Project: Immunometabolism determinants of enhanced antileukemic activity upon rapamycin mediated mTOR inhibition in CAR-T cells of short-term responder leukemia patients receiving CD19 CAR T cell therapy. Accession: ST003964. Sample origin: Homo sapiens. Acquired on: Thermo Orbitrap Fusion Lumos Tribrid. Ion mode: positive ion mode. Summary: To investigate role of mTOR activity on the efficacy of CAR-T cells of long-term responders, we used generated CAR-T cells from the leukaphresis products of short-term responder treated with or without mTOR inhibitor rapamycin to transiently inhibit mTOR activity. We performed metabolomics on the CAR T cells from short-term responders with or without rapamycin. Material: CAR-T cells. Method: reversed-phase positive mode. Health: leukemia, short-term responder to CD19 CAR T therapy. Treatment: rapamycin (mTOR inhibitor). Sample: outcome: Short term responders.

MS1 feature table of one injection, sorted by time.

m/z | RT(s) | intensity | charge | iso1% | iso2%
276.1805 | 942 | 7.1e5 | - | - | -
518.3325 | 942 | 7.1e5 | - | - | -
477.2302 | 942 | 6.4e5 | - | - | -
813.6851 | 942 | 6.3e5 | - | - | -
289.1647 | 942 | 5.8e5 | - | - | -
1221.3425 | 942 | 5.6e5 | - | - | -
364.3422 | 942 | 1.6e6 | - | - | -
436.3998 | 942 | 1.2e6 | - | - | -
195.1016 | 942 | 1.1e6 | - | - | -
159.1168 | 942 | 1.1e6 | - | - | -
490.3013 | 942 | 8.9e5 | - | - | -
480.4256 | 942 | 8.1e5 | - | - | -
286.2015 | 942 | 7.8e5 | - | - | -
541.2987 | 942 | 7.0e5 | - | - | -
171.1492 | 942 | 6.5e5 | - | - | -
363.2197 | 942 | 6.3e5 | - | - | -
404.2282 | 943 | 1.2e6 | - | - | -
461.3605 | 943 | 1.0e6 | - | - | -
381.2284 | 943 | 8.7e5 | - | - | -
392.3737 | 943 | 8.5e5 | - | - | -
362.2539 | 943 | 8.2e5 | - | - | -
192.1019 | 943 | 6.9e5 | - | - | -
277.1794 | 943 | 6.4e5 | - | - | -
436.2908 | 943 | 4.8e5 | - | - | -
374.2536 | 943 | 1.6e6 | - | - | -
391.3418 | 943 | 1.0e6 | - | - | -
256.1544 | 943 | 1.0e6 | - | - | -
279.1587 | 943 | 7.0e5 | - | - | -
376.2695 | 943 | 6.6e5 | - | - | -
453.2098 | 943 | 6.0e5 | - | - | -
449.2924 | 943 | 5.5e5 | - | - | -
221.1174 | 943 | 4.6e5 | - | - | -
778.2297 | 943 | 4.4e5 | - | - | -
418.2802 | 944 | 1.2e6 | - | - | -
366.2486 | 944 | 1.1e6 | - | - | -
344.2431 | 944 | 9.0e5 | - | - | -
358.2586 | 944 | 7.3e5 | - | - | -
335.2215 | 944 | 7.3e5 | - | - | -
161.1325 | 944 | 6.5e5 | - | - | -
403.2323 | 944 | 5.2e5 | - | - | -
470.2593 | 944 | 4.9e5 | - | - | -
136.1121 | 945 | 1.7e6 | - | - | -
281.0509 | 945 | 1.3e6 | - | - | -
322.0778 | 945 | 1.1e6 | - | - | -
450.3063 | 945 | 7.8e5 | - | - | -
224.0632 | 945 | 7.6e5 | - | - | -
272.1857 | 945 | 7.6e5 | - | - | -
465.3937 | 945 | 7.1e5 | - | - | -
143.9590 | 945 | 6.4e5 | - | - | -
446.2389 | 945 | 5.9e5 | - | - | -
429.0886 | 945 | 1.4e6 | - | - | -
163.1117 | 945 | 1.1e6 | - | - | -
225.0607 | 945 | 9.3e5 | - | - | -
556.4576 | 945 | 8.5e5 | - | - | -
373.0806 | 945 | 8.4e5 | - | - | -
684.2026 | 945 | 7.2e5 | - | - | -
503.1076 | 946 | 1.4e6 | - | - | -
308.0258 | 946 | 1.3e6 | - | - | -
222.1490 | 946 | 1.3e6 | - | - | -
165.1135 | 946 | 8.0e5 | - | - | -
391.2514 | 946 | 7.7e5 | - | - | -
777.2325 | 946 | 7.4e5 | - | - | -
301.1647 | 946 | 7.3e5 | - | - | -
411.2757 | 946 | 6.7e5 | - | - | -
394.3527 | 946 | 5.9e5 | - | - | -
444.2596 | 946 | 4.9e5 | - | - | -
518.2961 | 946 | 4.2e5 | - | - | -
374.2172 | 946 | 1.6e6 | - | - | -
512.4317 | 946 | 6.2e5 | - | - | -
319.1945 | 946 | 6.2e5 | - | - | -
494.2961 | 947 | 1.3e6 | - | - | -
151.0866 | 947 | 1.0e6 | - | - | -
452.2492 | 947 | 9.0e5 | - | - | -
522.3273 | 947 | 8.5e5 | - | - | -
161.0961 | 947 | 7.3e5 | - | - | -
311.2220 | 947 | 7.2e5 | - | - | -
399.2379 | 947 | 7.0e5 | - | - | -
167.0703 | 947 | 6.3e5 | - | - | -
557.2936 | 947 | 5.8e5 | - | - | -
510.4515 | 947 | 5.3e5 | - | - | -
153.0546 | 947 | 5.0e5 | - | - | -
443.2633 | 947 | 4.9e5 | - | - | -
124.0756 | 948 | 1.5e6 | - | - | -
510.2909 | 948 | 7.9e5 | - | - | -
342.3002 | 948 | 5.6e5 | - | - | -
532.3115 | 948 | 5.6e5 | - | - | -
482.4211 | 948 | 5.5e5 | - | - | -
185.1172 | 948 | 5.5e5 | - | - | -
452.2854 | 948 | 4.8e5 | - | - | -
314.1964 | 948 | 8.5e5 | - | - | -
550.3223 | 948 | 6.7e5 | - | - | -
386.2902 | 948 | 5.9e5 | - | - | -
297.2063 | 948 | 4.5e5 | - | - | -
267.1591 | 949 | 1.9e6 | - | - | -
852.2341 | 949 | 1.2e6 | 1 | 70 | 49
223.1695 | 949 | 8.2e5 | - | - | -
265.1799 | 949 | 5.3e5 | - | - | -
154.9902 | 949 | 5.1e5 | - | - | -
519.4422 | 949 | 4.0e5 | - | - | -
388.2695 | 949 | 1.2e6 | - | - | -
